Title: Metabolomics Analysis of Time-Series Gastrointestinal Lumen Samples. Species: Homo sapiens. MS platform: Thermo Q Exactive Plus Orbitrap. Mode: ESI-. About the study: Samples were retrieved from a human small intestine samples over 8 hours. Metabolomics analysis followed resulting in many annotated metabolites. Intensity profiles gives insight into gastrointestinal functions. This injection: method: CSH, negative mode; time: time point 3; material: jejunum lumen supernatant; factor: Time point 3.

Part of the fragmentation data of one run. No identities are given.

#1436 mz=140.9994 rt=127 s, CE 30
(72.376 100)

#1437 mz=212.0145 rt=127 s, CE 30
(92.049 28)|(134.026 5)|(136.042 23)|(141.000 34)|(146.096 49)|
(148.111 100)|(156.011 22)

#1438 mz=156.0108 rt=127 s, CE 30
(79.979 3)|(92.049 45)|(156.011 100)

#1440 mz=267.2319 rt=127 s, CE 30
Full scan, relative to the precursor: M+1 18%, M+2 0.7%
(267.163 1)|(267.232 100)

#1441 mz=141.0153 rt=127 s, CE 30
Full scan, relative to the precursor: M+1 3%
(93.569 88)|(98.955 100)|(102.763 82)|(115.300 96)|(123.628 84)|
(136.726 82)|(136.990 86)

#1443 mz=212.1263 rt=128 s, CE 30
(92.049 32)|(134.026 6)|(136.042 25)|(141.000 33)|(146.096 51)|
(148.111 100)|(156.011 23)

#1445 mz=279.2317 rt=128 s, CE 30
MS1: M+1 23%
(279.232 100)|(279.307 1)

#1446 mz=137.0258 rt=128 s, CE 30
(74.495 14)|(76.968 22)|(93.607 14)|(94.979 100)

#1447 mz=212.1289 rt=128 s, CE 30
(92.049 31)|(134.026 7)|(136.042 23)|(141.000 34)|(146.096 50)|
(148.111 100)|(156.011 21)

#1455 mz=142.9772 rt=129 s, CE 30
(116.024 56)|(117.038 50)|(142.978 100)

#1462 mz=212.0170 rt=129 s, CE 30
(92.049 32)|(93.033 5)|(134.027 5)|(136.042 23)|(141.000 37)|
(146.096 44)|(148.111 100)|(156.011 21)

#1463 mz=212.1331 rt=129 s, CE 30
(92.049 30)|(134.026 5)|(136.042 29)|(141.000 34)|(146.096 49)|
(148.111 100)|(156.011 21)

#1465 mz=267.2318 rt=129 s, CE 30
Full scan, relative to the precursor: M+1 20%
(203.948 1)|(267.232 100)

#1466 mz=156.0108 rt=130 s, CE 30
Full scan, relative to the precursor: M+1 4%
(78.972 2)|(79.979 4)|(92.049 51)|(156.011 100)

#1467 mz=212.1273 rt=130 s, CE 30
(92.049 34)|(134.026 5)|(136.042 29)|(141.000 34)|(146.096 51)|
(148.111 100)|(156.011 22)|(196.796 6)

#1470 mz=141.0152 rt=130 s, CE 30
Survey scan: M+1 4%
(71.658 93)|(86.560 100)

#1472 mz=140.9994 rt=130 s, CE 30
(71.636 100)|(90.979 83)|(132.303 86)

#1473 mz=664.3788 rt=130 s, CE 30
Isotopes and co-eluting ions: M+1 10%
(141.015 100)|(203.212 5)

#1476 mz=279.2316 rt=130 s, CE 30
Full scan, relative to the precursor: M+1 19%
(261.221 1)|(279.232 100)

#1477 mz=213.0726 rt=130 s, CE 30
(92.049 14)|(93.052 17)|(136.042 12)|(137.046 11)|(141.000 15)|
(142.003 22)|(147.099 49)|(148.111 7)|(149.115 100)|(156.011 10)|
(157.014 14)|(199.162 6)

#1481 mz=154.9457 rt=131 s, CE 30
(154.909 1)|(154.946 100)

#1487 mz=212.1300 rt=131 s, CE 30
(92.049 31)|(134.026 5)|(136.042 24)|(141.000 32)|(146.096 50)|
(148.111 100)|(156.011 24)

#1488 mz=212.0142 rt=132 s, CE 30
(92.049 36)|(136.042 28)|(141.000 34)|(146.096 51)|(148.112 100)|
(156.011 25)

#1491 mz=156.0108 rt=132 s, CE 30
(79.980 3)|(92.049 49)|(156.011 100)

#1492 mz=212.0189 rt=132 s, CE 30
(92.049 29)|(136.042 23)|(141.000 31)|(146.096 46)|(148.111 100)|
(156.011 19)|(197.913 5)

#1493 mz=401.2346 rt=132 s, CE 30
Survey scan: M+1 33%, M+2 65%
(305.247 100)

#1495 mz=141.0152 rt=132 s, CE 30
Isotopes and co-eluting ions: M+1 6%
(85.892 96)|(97.052 96)|(141.018 100)

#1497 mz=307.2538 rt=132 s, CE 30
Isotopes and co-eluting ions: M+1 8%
(198.066 2)|(307.254 100)

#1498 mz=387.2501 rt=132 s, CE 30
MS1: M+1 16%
(305.247 100)|(387.250 16)

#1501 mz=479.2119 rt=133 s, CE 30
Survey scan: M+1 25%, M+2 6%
(154.946 75)|(172.956 100)|(305.247 31)

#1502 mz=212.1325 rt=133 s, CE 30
(92.049 30)|(136.042 27)|(141.000 38)|(146.096 54)|(148.112 100)|
(156.011 22)

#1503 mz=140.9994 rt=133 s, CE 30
(85.634 100)|(119.932 83)

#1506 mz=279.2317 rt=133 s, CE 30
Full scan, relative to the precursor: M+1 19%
(201.371 1)|(279.232 100)

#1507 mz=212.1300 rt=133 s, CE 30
(92.049 33)|(134.026 6)|(136.042 20)|(141.000 35)|(146.096 40)|
(148.111 100)|(156.011 19)

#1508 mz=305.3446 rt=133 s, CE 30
(261.257 100)

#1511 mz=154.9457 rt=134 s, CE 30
(154.946 100)

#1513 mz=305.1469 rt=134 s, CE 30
(261.258 88)|(287.236 100)

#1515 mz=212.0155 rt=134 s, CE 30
(92.049 35)|(134.027 6)|(136.042 26)|(141.000 38)|(146.096 55)|
(148.111 100)|(156.011 21)|(197.890 7)

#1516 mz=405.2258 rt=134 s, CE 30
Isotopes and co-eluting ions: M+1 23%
(98.970 47)|(305.247 100)|(306.251 4)|(307.253 7)

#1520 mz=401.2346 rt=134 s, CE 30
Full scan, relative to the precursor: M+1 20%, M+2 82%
(305.247 100)

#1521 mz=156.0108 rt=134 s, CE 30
(78.972 1)|(79.979 3)|(92.049 46)|(156.011 100)

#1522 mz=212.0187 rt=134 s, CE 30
(92.049 29)|(136.042 24)|(141.000 33)|(146.096 46)|(148.111 100)|
(156.011 23)

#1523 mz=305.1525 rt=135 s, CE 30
(261.258 100)

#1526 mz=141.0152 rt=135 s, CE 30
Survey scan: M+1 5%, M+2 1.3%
(71.878 89)|(73.499 99)|(81.508 99)|(119.036 100)

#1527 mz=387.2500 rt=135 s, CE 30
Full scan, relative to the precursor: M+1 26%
(305.247 100)|(387.250 14)

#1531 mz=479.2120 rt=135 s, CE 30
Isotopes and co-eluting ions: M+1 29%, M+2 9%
(154.946 72)|(172.956 100)|(305.248 34)

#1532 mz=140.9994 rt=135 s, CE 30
(72.135 78)|(89.653 100)|(119.491 85)

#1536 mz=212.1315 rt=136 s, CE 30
(92.049 31)|(134.026 5)|(136.042 22)|(141.000 32)|(146.096 45)|
(148.111 100)|(156.011 19)

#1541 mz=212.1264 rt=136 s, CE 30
(92.049 34)|(136.042 22)|(141.000 32)|(146.096 53)|(148.112 100)|
(156.011 24)

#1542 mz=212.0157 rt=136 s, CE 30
(92.049 31)|(134.026 5)|(136.042 25)|(141.000 31)|(146.096 48)|
(148.112 100)|(156.011 22)

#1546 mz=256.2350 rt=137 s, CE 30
(112.142 2)|(114.878 2)|(114.889 2)|(173.956 3)|(184.042 7)|
(256.235 100)

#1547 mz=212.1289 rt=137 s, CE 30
(92.049 36)|(134.027 8)|(136.042 25)|(141.000 38)|(146.096 53)|
(148.111 100)|(156.011 22)

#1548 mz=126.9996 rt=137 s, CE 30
(119.223 100)

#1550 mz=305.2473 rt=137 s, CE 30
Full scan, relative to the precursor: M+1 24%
(287.234 1)|(305.247 100)

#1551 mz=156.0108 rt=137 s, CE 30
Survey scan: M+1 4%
(79.979 4)|(92.049 46)|(156.011 100)

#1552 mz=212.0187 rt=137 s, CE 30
(92.049 29)|(134.026 5)|(136.042 23)|(141.000 32)|(146.096 46)|
(148.111 100)|(156.011 23)

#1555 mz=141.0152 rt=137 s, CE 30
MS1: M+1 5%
(72.883 68)|(74.885 75)|(83.917 70)|(86.990 77)|(91.029 75)|
(110.005 82)|(111.970 85)|(118.922 100)|(119.043 81)|(121.878 80)|
(126.862 82)|(129.094 80)|(139.121 75)|(141.019 87)

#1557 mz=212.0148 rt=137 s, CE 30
(92.049 31)|(134.027 5)|(136.042 20)|(141.000 35)|(146.096 45)|
(148.112 100)|(156.011 23)

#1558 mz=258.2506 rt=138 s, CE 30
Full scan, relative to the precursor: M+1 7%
(122.901 1)|(258.251 100)

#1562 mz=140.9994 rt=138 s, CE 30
(71.622 92)|(72.056 100)|(103.099 97)

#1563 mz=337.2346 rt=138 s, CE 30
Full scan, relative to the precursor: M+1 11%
(254.906 13)|(255.232 100)|(337.234 19)

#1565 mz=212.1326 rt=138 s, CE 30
(92.049 32)|(134.027 7)|(136.042 24)|(141.000 39)|(146.096 50)|
(148.111 100)|(156.011 23)

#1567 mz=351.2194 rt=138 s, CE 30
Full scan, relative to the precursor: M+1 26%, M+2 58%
(255.232 100)
